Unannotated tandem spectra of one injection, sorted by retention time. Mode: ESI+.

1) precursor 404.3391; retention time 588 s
95.084=4
103.054=7
113.061=14
120.081=100
121.084=11
125.019=4
131.049=7
148.960=3
149.057=6
166.087=23
190.174=3
321.284=3

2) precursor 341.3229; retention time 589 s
81.070=33
82.077=7
85.066=6
91.054=13
93.070=17
95.057=6
95.085=100
96.088=12
97.100=10
107.087=5
109.101=78
110.105=10
123.117=14
137.132=11
189.108=6
193.192=5
263.270=6

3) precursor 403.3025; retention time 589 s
95.048=11
95.090=11
113.060=59
114.065=12
120.081=100
120.948=11
123.104=9
125.020=62
133.099=9
135.968=10
161.134=8
235.164=9
247.940=11
269.932=9
321.240=15
321.278=61
327.951=9

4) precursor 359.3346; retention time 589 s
81.069=23
83.081=3
91.052=7
93.069=7
95.055=3
95.085=100
96.089=5
97.101=9
107.088=4
109.101=94
110.104=4
111.116=16
123.117=27
137.133=10
151.149=5
193.194=5
281.282=13

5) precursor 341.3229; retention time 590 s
79.056=4
81.070=26
82.072=3
91.054=4
93.070=8
95.085=100
96.088=6
97.100=9
107.088=4
109.100=82
110.105=10
111.116=10
123.094=3
123.116=17
137.132=9
151.150=4
207.212=4
263.274=4
281.287=8

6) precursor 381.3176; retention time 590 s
95.048=49
95.086=6
96.052=3
98.974=4
107.047=7
107.085=8
109.101=10
113.060=100
114.064=10
117.069=6
121.103=6
127.077=4
131.087=5
133.104=8
145.102=4
181.125=5
207.174=4
221.192=11
239.203=10
303.268=16
304.270=3
321.278=6

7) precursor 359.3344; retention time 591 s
81.069=18
83.085=3
91.053=3
93.069=8
95.085=100
96.087=9
97.101=10
109.101=82
111.116=6
123.116=25
137.131=10
263.273=4
281.287=5

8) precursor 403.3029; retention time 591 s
95.048=14
95.086=13
107.048=5
109.065=6
111.118=6
113.059=100
121.097=10
125.020=47
137.062=30
138.062=13
163.071=7
177.093=9
181.120=8
211.175=6
226.188=6
239.204=7
247.246=5
301.255=9
321.275=10
325.247=7
343.269=13
344.269=7

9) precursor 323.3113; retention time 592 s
79.054=4
81.055=4
93.069=9
95.048=46
95.086=31
105.073=5
109.101=5
113.059=100
114.061=11
117.070=4
119.083=6
121.100=8
125.090=4
131.084=8
132.092=5
145.099=5
147.118=7
173.127=4
181.117=6
225.186=5
285.270=4
321.280=4

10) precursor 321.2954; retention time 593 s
85.026=4
91.053=4
93.070=10
95.048=22
95.081=8
107.082=5
109.103=12
113.060=100
114.065=9
134.108=4
135.117=12
137.060=22
139.075=7
146.102=6
183.094=4
239.197=5
240.209=5
247.241=7
285.259=5

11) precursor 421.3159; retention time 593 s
108.040=13
110.057=11
110.108=9
136.039=100
137.057=38
138.067=15
144.076=17
152.036=28
154.050=32
177.091=45
180.031=14
218.083=23
220.097=10
223.077=9
234.106=9
236.092=14
250.110=11
331.215=18
400.330=23
401.342=16
418.298=16
419.297=13

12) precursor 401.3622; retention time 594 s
109.064=5
137.059=100
138.063=8
151.075=4
163.075=12
177.091=32
178.095=4
191.107=12

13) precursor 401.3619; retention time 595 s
109.065=5
137.059=100
138.063=8
151.075=3
163.075=12
177.091=33
178.094=3
191.107=12

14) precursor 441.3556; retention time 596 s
121.099=4
135.115=5
137.058=3
149.136=4
151.078=4
158.033=100
159.035=10
160.047=9
176.045=8
177.090=4
187.152=5
199.076=14
200.080=7
305.281=63
306.288=9
422.311=3
425.304=3

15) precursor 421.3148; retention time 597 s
109.065=8
109.099=9
136.046=42
137.059=92
138.065=39
139.069=10
149.059=9
149.096=8
150.065=16
152.033=9
164.080=10
175.071=8
177.091=100
178.091=19
218.078=8
313.206=11
331.213=33
375.184=11
400.332=42
401.339=34
402.335=8
419.299=11

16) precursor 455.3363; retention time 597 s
85.029=9
131.082=3
138.000=4
144.102=6
158.993=3
160.990=6
165.092=17
173.022=100
174.027=7
178.049=7
191.064=3
208.098=3
237.112=4
246.071=4
272.938=5
282.950=4
295.288=4
313.211=4
438.294=8
438.334=4

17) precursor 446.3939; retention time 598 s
119.083=7
149.095=12
150.101=6
151.075=75
163.113=7
165.092=100
166.094=18
173.095=6
175.110=8
177.090=26
178.095=6
179.107=6
187.109=7
189.092=11
191.108=52
192.112=9
203.107=14
205.120=26
219.138=9
331.219=9
400.335=9
429.346=6

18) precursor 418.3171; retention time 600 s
95.085=5
108.044=13
109.101=5
110.059=7
136.039=100
137.043=7
152.034=34
154.050=21
164.034=5
180.029=10
204.067=9
218.081=14
222.075=6
232.097=12
236.093=8
246.112=9
250.108=9
260.128=7
264.123=8
278.138=5
292.156=5
400.284=11

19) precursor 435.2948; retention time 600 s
95.085=20
96.088=12
116.984=11
125.095=14
135.117=14
151.077=21
152.043=10
160.012=11
185.008=13
375.250=100
376.260=12
428.256=10
430.270=15

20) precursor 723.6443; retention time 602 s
196.077=4
209.084=5
309.270=6
310.289=5
325.161=6
337.163=5
343.223=4
365.145=8
365.302=5
366.130=5
367.117=4
367.319=31
368.313=11
379.284=100
380.281=29
381.283=9
595.445=5
622.025=4

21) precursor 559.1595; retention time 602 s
207.038=23
223.064=75
224.062=41
225.043=73
225.063=94
226.049=96
227.040=100
268.070=24
279.265=29
285.012=41
287.013=38
299.061=47
300.061=72
301.060=89
302.055=28
324.039=24
355.069=29
356.072=33
357.072=65
358.069=27
461.256=24
557.381=32

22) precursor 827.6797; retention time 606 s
109.101=7
166.096=6
235.177=6
279.270=7
291.238=5
357.274=18
358.281=8
363.276=6
363.312=8
379.277=8
381.252=6
381.315=100
382.319=21
383.320=6
399.325=18
400.327=7
407.317=9
443.278=11
444.279=7
474.303=9
737.585=7
755.599=6

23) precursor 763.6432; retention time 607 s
379.282=100
380.287=23
381.290=4
407.314=47
408.318=12

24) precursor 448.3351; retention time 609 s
84.078=11
91.053=11
121.101=15
123.117=23
135.118=24
149.097=100
149.128=14
150.102=22
152.079=11
161.080=16
163.144=13
165.089=25
189.129=28
246.113=13
385.260=17
387.292=23
388.290=17

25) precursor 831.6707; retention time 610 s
387.285=4
407.312=21
408.316=6
443.278=7
444.282=5
447.308=100
448.312=27
449.314=5

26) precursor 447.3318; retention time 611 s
91.053=6
95.084=16
105.069=5
107.084=6
109.100=10
110.105=5
119.084=5
121.103=8
123.116=7
135.116=25
136.041=10
137.095=4
149.095=100
150.101=8
152.031=8
165.093=11
189.128=9
220.092=5
264.123=7
387.287=49
388.291=15
445.282=4

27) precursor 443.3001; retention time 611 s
93.071=25
95.050=19
95.084=24
107.088=23
109.101=51
119.084=20
121.100=42
133.098=20
135.118=32
136.039=54
147.113=25
152.033=33
154.050=19
161.129=34
165.092=61
218.082=30
236.094=19
250.113=25
339.222=20
383.255=100
440.326=52
441.328=30

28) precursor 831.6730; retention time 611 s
387.289=3
407.314=20
408.317=4
447.308=100
448.312=27
449.313=4

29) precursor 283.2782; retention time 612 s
91.055=21
93.070=59
95.085=41
97.065=29
97.101=36
105.068=26
107.085=100
109.102=48
111.081=29
111.120=12
121.101=100
123.116=10
125.096=14
135.116=85
136.120=10
139.113=24
149.133=38
153.127=16
163.148=21
177.167=11
191.179=22
247.240=20

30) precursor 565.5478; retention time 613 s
95.085=12
97.101=12
107.084=9
109.101=14
111.116=9
121.101=20
125.095=9
135.116=35
139.111=15
149.133=32
153.127=18
163.149=23
167.143=12
177.163=17
181.158=9
191.179=14
195.174=10
247.243=69
248.246=12
265.253=100
266.256=21
529.498=14

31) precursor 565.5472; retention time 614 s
95.085=15
97.101=11
107.085=11
109.100=19
121.101=27
123.116=9
125.095=10
135.117=38
139.111=17
149.132=32
153.128=15
163.148=21
167.143=13
177.164=15
181.159=10
191.179=14
195.175=10
247.242=67
248.245=12
265.253=100
266.256=19
529.497=13

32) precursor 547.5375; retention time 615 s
93.069=18
95.087=35
97.099=23
107.086=28
109.100=48
111.118=24
121.101=49
123.118=18
135.117=100
136.119=21
147.118=21
149.133=26
161.132=24
163.148=24
205.195=17
247.247=21
263.238=21
265.255=68
309.275=18
511.489=20
529.497=95
530.494=25

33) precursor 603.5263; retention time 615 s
107.088=3
121.087=4
159.115=5
161.134=5
171.117=4
173.134=5
184.072=12
241.154=3
321.213=13
321.240=18
322.218=4
322.245=5
339.222=100
340.225=13
341.226=4
357.233=30
358.232=9
601.373=3

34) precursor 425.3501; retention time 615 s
91.054=43
93.069=56
95.085=91
105.069=57
107.084=88
109.101=84
119.085=54
121.101=100
133.101=88
135.117=82
147.117=96
149.133=46
159.119=31
161.134=70
163.149=30
175.147=83
177.163=26
189.164=36
191.181=28
203.180=28
215.179=37
287.272=46

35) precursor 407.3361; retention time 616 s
91.055=9
93.069=15
95.086=14
107.085=25
108.045=11
109.100=16
110.057=10
119.086=7
121.074=6
121.102=10
135.118=7
136.039=100
138.053=10
154.051=16
161.134=8
164.038=8
175.151=10
339.216=25
357.238=8
383.185=7
388.286=12
405.300=22

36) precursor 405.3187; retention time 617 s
91.048=22
95.087=61
105.067=32
107.083=22
108.017=19
121.103=19
133.099=19
136.042=100
138.056=25
144.103=20
147.121=21
197.137=18
287.270=23
321.216=24
339.221=74
357.227=53
360.321=21
403.294=34

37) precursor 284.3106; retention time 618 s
88.077=43
93.067=68
94.072=26
95.085=43
97.065=58
97.099=28
102.092=100
107.084=88
109.087=24
111.085=25
116.108=30
121.099=53
135.114=55
139.113=28
144.138=22
149.133=55
153.128=37
163.144=22
177.162=29
191.176=25
195.172=22
228.892=30

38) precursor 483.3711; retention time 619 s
85.028=19
95.080=12
137.980=11
147.949=12
170.063=12
186.030=14
187.036=17
212.884=12
228.193=17
228.235=19
245.103=12
283.265=21
284.262=14
303.314=12
481.227=11
481.358=100

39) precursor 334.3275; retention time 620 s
95.086=61
98.059=100
107.066=24
107.087=37
109.100=71
110.059=34
111.067=29
121.105=22
126.092=30
140.107=22
146.105=23
147.982=28
154.125=33
155.130=30
159.114=23
166.121=43
168.136=32
179.143=25
182.150=44
236.881=22
238.209=26
278.249=25

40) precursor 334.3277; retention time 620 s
95.084=100
98.058=60
105.066=37
107.048=53
107.084=49
109.067=39
112.076=88
121.101=36
131.084=39
135.116=42
138.126=52
142.120=43
145.103=50
152.109=51
154.122=55
166.123=79
180.141=59
196.168=52
210.180=41
233.225=34
261.219=38
278.244=47

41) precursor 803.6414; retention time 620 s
278.247=12
285.245=6
361.270=11
403.280=4
405.298=97
406.304=23
419.278=13
421.293=100
422.295=24
423.304=5

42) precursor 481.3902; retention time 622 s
95.077=52
145.083=75
205.987=50
244.897=100
258.925=60

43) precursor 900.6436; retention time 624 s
245.155=7
309.258=33
310.261=7
319.243=10
337.252=24
338.258=10
339.270=13
355.263=93
356.265=16
357.277=29
490.301=6
492.306=9
508.306=100
509.309=32
526.316=7
527.322=6
711.525=17
712.531=8
864.573=55
865.575=35
866.581=11
882.587=8

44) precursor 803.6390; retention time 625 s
361.272=4
405.297=100
406.301=27
421.292=97
422.297=26

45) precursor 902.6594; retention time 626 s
236.095=4
309.259=8
321.257=5
337.253=6
339.270=19
355.263=19
356.269=5
357.280=19
358.286=5
405.296=4
490.289=3
492.312=100
493.317=29
494.320=5
508.306=18
509.304=6
848.586=3
849.581=3
864.581=8
865.585=6
866.577=6
884.601=3

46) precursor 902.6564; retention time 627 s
201.164=4
215.179=3
236.092=5
321.260=5
322.260=3
339.268=16
340.268=4
357.280=11
358.284=4
405.297=4
492.310=100
493.314=33
494.320=7

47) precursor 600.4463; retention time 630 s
119.084=10
145.101=12
147.080=12
157.102=12
163.111=11
165.091=56
171.115=11
181.121=13
183.117=14
203.144=29
207.137=9
211.149=10
221.153=100
222.159=17
247.169=15
287.200=15
299.200=15
313.216=11
325.216=11
340.241=16
352.238=11
440.292=13

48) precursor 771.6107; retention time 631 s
393.297=100
394.301=21
401.265=64
402.269=13
403.283=9

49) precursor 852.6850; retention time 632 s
165.092=4
299.061=4
319.264=5
363.162=4
372.265=4
381.304=3
393.297=30
394.288=5
401.264=4
403.291=3
415.282=5
461.291=4
481.242=4
481.367=11
482.337=100
483.292=4
483.343=33
484.316=4
484.343=5
486.344=3
849.551=4
850.567=4

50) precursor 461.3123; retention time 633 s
93.068=5
109.102=10
119.090=5
135.117=6
137.097=5
149.092=5
163.108=6
164.083=10
165.092=100
166.098=4
175.146=5
177.092=7
191.103=7
205.133=5
206.122=4
213.055=4
225.095=7
231.135=7
259.237=5
401.270=15
402.266=8
414.345=5

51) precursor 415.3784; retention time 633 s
123.081=6
145.100=4
151.075=100
152.080=10
161.132=14
177.092=10
191.107=41
192.109=5
205.124=8
255.212=11
273.221=17

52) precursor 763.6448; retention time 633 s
159.116=6
184.075=45
235.176=6
236.236=12
313.264=7
314.179=6
321.260=20
339.265=15
355.262=20
356.260=6
356.296=30
357.280=31
381.293=6
391.316=6
393.299=100
394.295=18
402.290=7
415.214=7
455.355=8
729.530=7
760.509=6
761.509=9

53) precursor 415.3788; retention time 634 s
123.081=4
151.075=100
152.079=10
161.133=6
165.092=3
177.091=11
191.107=31
192.109=5
205.122=8
273.221=6

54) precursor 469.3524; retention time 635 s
146.057=4
159.098=5
187.037=100
188.038=7
188.072=17
205.044=3
467.369=3

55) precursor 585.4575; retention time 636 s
95.085=19
105.069=23
109.100=100
119.086=27
125.096=20
133.100=19
143.083=23
145.101=48
157.100=37
159.116=30
171.115=22
173.133=41
175.148=20
183.119=28
185.132=26
196.123=17
197.132=37
201.165=24
209.134=25
211.147=24
221.154=29
223.147=23

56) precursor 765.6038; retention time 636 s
215.180=5
243.210=3
245.156=4
247.170=4
261.185=3
309.258=14
310.261=4
337.253=11
338.257=4
339.268=5
355.264=68
356.267=19
357.279=100
358.281=20
373.274=12
374.277=4
729.545=13
730.542=8

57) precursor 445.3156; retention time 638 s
98.094=10
107.084=16
119.088=18
121.066=13
121.106=10
135.117=38
137.088=12
165.094=100
175.153=11
177.091=11
187.146=11
193.207=10
205.121=18
217.120=14
219.144=10
230.156=11
303.271=15
351.830=11
362.141=10
385.273=70
386.285=28
443.316=11

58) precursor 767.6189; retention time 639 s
135.118=3
184.074=3
195.138=3
215.182=5
221.156=3
243.208=3
247.172=4
261.183=7
275.198=4
309.260=10
337.253=7
339.267=6
355.263=29
356.270=7
357.279=100
358.283=28
359.282=4
373.273=9
374.276=3
407.313=4
729.545=9

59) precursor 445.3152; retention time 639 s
107.088=10
119.086=9
121.102=8
123.078=6
133.104=6
135.085=5
135.118=6
137.099=8
137.134=7
145.101=7
159.118=8
163.147=5
165.091=26
173.135=13
201.157=7
205.124=11
205.153=5
285.257=8
303.266=11
304.275=7
385.268=100
386.273=17

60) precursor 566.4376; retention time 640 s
97.100=5
103.075=6
107.091=6
116.068=5
136.038=6
136.059=48
148.062=15
150.079=15
182.166=5
204.129=13
284.302=13
303.185=5
311.297=8
312.323=5
317.251=6
498.298=9
498.345=100
499.294=9
499.350=31
500.344=15
510.344=25
511.351=7

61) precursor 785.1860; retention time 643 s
105.073=3
123.117=4
184.074=100
185.079=7
252.271=4
270.283=5
280.262=3
298.281=3
312.288=6
403.278=4
464.280=3
467.325=3
506.493=4
524.505=48
525.505=14
526.505=6
617.474=5

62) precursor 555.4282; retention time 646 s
91.053=8
105.072=8
131.089=9
142.941=10
146.108=7
149.096=12
163.146=8
189.170=8
193.121=10
209.149=9
391.242=7
391.318=100
392.320=16

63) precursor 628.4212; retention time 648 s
109.100=4
119.086=4
133.068=5
182.049=100
183.034=5
183.051=6
194.050=25
250.110=57
251.115=12
252.108=8
265.105=5
289.123=4
543.308=5
560.323=6
572.312=4
572.344=6
610.389=6
625.011=10
626.033=4

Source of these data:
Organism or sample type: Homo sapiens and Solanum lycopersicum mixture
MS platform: maXis
Preparation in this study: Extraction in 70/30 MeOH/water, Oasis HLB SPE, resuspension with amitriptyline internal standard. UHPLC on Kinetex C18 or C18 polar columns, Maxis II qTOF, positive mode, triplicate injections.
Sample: extract: 70/30 methanol/water, SPE Oasis HLB; serum percent: 0; material: mixture of human serum (NIST SRM 1950), human fecal extracts and tomato seedling extract
Study: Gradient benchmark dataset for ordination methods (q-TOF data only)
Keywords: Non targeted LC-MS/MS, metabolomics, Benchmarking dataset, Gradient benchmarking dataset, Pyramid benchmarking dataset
